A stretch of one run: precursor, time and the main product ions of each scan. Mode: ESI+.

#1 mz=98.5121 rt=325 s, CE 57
m/e | 72.937 | 56.943 | 90.948 | 55.935 | 70.065 | 57.935 | 73.938
I | 999 | 823 | 489 | 319 | 38 | 35 | 28

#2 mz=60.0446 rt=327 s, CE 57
m/e | 60.045 | 60.064 | 60.058
I | 999 | 539 | 153

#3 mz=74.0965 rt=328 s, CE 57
m/e | 74.096
I | 999

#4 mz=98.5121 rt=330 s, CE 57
m/e | 72.937 | 56.942 | 90.948 | 55.935 | 70.065 | 57.935 | 57.943
I | 999 | 839 | 462 | 307 | 28 | 27 | 20

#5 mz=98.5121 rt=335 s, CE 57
m/e | 72.937 | 56.942 | 90.948 | 55.935 | 57.935 | 70.065 | 73.938
I | 999 | 803 | 580 | 377 | 50 | 36 | 23

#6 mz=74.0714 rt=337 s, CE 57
m/e | 57.045
I | 999

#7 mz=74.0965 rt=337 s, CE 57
m/e | 74.097 | 57.045
I | 999 | 7

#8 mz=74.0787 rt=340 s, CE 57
m/e | 74.097 | 74.079
I | 999 | 258

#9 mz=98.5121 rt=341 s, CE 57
m/e | 72.937 | 90.948 | 56.942 | 55.935 | 57.935 | 70.065 | 73.938
I | 999 | 789 | 659 | 302 | 41 | 29 | 25

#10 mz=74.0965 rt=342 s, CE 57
m/e | 74.097 | 74.079
I | 999 | 125

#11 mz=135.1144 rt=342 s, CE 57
m/e | 74.079 | 117.104 | 75.062 | 135.114
I | 999 | 77 | 38 | 32

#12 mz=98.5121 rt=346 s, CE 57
m/e | 72.937 | 90.948 | 56.942 | 55.935 | 57.935 | 70.065 | 73.938 | 91.948
I | 999 | 813 | 670 | 327 | 39 | 36 | 34 | 29

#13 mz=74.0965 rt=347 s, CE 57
m/e | 74.097 | 56.050
I | 999 | 7

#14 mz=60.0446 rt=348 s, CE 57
m/e | 60.045 | 60.064 | 60.056
I | 999 | 782 | 596

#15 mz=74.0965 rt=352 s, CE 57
m/e | 74.097 | 74.060
I | 999 | 7

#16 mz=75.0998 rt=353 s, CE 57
m/e | 75.100
I | 999

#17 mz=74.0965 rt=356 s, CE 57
m/e | 74.097 | 74.060
I | 999 | 6

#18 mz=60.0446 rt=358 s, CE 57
m/e | 60.045 | 56.875
I | 999 | 11

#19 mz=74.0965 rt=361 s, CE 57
m/e | 74.097 | 74.060
I | 999 | 6

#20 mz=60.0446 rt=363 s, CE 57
m/e | 60.045 | 60.064 | 60.056
I | 999 | 923 | 839

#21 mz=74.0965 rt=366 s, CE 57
m/e | 74.097
I | 999

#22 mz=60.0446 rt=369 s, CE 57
m/e | 60.064 | 60.056 | 60.045
I | 999 | 961 | 919

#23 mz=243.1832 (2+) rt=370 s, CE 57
m/e | 102.091 | 243.183 | 123.117 | 302.196 | 81.070 | 84.081 | 62.060 | 58.065 | 424.305 | 79.054 | 128.107 | 95.085 | 67.054 | 103.095 | 303.199 | 57.070
I | 999 | 568 | 257 | 237 | 234 | 208 | 150 | 77 | 60 | 50 | 43 | 39 | 37 | 32 | 28 | 21

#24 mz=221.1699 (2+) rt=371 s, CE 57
m/e | 58.065 | 102.091 | 221.170 | 258.170 | 123.117 | 81.070 | 84.081 | 62.060 | 302.197 | 380.279 | 79.054 | 67.054 | 95.085 | 140.144 | 259.175 | 128.107 | 85.065 | 55.054 | 124.120 | 57.070 | 82.073 | 59.069 | 427.420 | 183.764
I | 999 | 833 | 741 | 532 | 456 | 443 | 201 | 194 | 113 | 90 | 83 | 68 | 64 | 58 | 53 | 44 | 36 | 34 | 33 | 32 | 23 | 22 | 20 | 20

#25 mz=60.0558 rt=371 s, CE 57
m/e | 60.056 | 60.045 | 60.064
I | 999 | 351 | 341

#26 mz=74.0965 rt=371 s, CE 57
m/e | 74.097 | 74.060
I | 999 | 5

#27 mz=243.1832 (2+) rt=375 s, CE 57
m/e | 243.183 | 102.091 | 193.139 | 123.117 | 202.108 | 84.081 | 81.070 | 345.239 | 85.065 | 57.070 | 145.050 | 215.153 | 62.060 | 193.640 | 302.196 | 58.065 | 173.123 | 67.054 | 79.054 | 164.610 | 99.044 | 128.107 | 324.216 | 95.085 | 103.095 | 162.075 | 346.238 | 69.070
I | 999 | 923 | 830 | 340 | 308 | 294 | 278 | 229 | 220 | 191 | 139 | 137 | 130 | 125 | 123 | 101 | 96 | 87 | 64 | 52 | 50 | 44 | 32 | 29 | 29 | 28 | 28 | 24

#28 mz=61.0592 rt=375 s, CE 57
m/e | 61.059 | 61.040
I | 999 | 133

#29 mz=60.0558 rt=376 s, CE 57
m/e | 60.056 | 60.045 | 60.064
I | 999 | 504 | 466

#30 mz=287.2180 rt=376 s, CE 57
m/e | 287.218 | 224.175 | 195.177 | 104.074 | 75.076 | 92.110 | 226.894 | 264.873 | 177.153 | 148.155 | 90.044 | 74.087 | 208.883 | 269.194 | 72.937 | 75.063 | 150.120 | 59.068 | 282.883 | 90.948 | 215.903 | 103.098 | 64.050 | 57.052 | 197.891 | 180.888 | 86.063 | 55.935
I | 999 | 410 | 335 | 303 | 144 | 96 | 93 | 80 | 72 | 69 | 66 | 56 | 54 | 47 | 46 | 41 | 39 | 33 | 33 | 33 | 27 | 27 | 27 | 26 | 23 | 22 | 22 | 21

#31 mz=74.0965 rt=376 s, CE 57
m/e | 74.097
I | 999

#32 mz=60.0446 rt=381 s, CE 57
m/e | 60.045 | 51.386 | 53.991
I | 999 | 16 | 15

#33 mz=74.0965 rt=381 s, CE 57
m/e | 74.097 | 74.060
I | 999 | 6

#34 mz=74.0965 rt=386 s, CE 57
m/e | 74.097
I | 999

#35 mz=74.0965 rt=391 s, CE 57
m/e | 74.097
I | 999

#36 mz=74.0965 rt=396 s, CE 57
m/e | 74.097
I | 999

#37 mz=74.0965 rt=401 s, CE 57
m/e | 74.097
I | 999

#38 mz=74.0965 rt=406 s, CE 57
m/e | 74.096 | 74.060
I | 999 | 5

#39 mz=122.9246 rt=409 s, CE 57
m/e | 50.178 | 60.483 | 101.472 | 67.759
I | 999 | 989 | 969 | 893

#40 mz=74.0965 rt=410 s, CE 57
m/e | 74.096
I | 999

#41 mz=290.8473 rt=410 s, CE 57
m/e | 122.925 | 206.886
I | 999 | 126

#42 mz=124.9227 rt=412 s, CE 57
m/e | 109.076 | 110.084 | 84.044 | 69.045 | 74.074
I | 999 | 947 | 869 | 756 | 528

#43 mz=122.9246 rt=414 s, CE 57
m/e | 109.401 | 89.010 | 77.023 | 83.976
I | 999 | 967 | 940 | 865

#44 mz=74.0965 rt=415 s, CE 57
m/e | 74.097
I | 999

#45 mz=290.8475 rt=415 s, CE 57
m/e | 122.925 | 206.886
I | 999 | 127

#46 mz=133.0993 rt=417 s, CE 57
m/e | 87.100 | 86.097 | 104.906 | 121.231 | 53.687 | 112.373
I | 999 | 244 | 29 | 27 | 23 | 21

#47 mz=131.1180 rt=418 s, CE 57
m/e | 86.096
I | 999

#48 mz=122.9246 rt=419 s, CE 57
m/e | 80.078
I | 999

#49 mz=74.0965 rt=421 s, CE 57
m/e | 74.097
I | 999

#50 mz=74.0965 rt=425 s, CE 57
m/e | 74.097
I | 999

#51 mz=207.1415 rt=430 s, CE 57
m/e | 85.028 | 207.142 | 58.546 | 148.069 | 98.710 | 154.673 | 61.477 | 52.649
I | 999 | 530 | 144 | 123 | 123 | 115 | 105 | 101

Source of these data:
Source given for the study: Eggerthella lenta
MS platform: Thermo Q Exactive HF hybrid Orbitrap
Run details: time point: TP4; chromatography: HILIC; ACQUITY UPLC BEH Amide (150 x 2.1mm,1.7um); arg group: HR; time: 56; sample: HR_c_TP4i_1
Title: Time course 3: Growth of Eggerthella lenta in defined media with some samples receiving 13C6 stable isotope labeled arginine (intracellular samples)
